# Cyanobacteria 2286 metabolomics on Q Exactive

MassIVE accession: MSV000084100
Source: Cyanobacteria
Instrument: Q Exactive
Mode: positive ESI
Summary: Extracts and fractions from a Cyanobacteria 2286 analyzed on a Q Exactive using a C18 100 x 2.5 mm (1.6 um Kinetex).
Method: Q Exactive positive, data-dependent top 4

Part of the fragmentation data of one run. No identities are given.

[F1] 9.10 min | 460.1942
53.003 <58>
145.941 <76>
278.014 <91>
337.117 <125>
373.136 <709>
375.121 <71>
391.147 <999>
396.155 <197>
409.161 <130>
414.166 <197>

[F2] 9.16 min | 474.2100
277.008 <47>
351.130 <111>
369.144 <42>
387.152 <276>
405.163 <999>
410.168 <108>
423.173 <119>
428.179 <251>
451.198 <42>

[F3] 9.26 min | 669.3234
88.913 <42>
143.093 <55>
154.916 <47>
191.090 <51>
259.318 <54>
357.148 <999>

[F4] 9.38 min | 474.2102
277.007 <61>
351.134 <100>
387.151 <240>
405.163 <999>
410.170 <85>
423.173 <164>
428.179 <318>

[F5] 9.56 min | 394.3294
62.957 <65>
287.330 <59>
298.868 <66>
394.330 <999>

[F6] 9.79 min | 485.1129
52.967 <52>
58.709 <53>
64.684 <58>
81.672 <144>
81.677 <112>
82.231 <59>
97.272 <52>
104.739 <53>
129.245 <61>
143.467 <57>
147.416 <61>
154.263 <53>
425.352 <71>
485.113 <999>
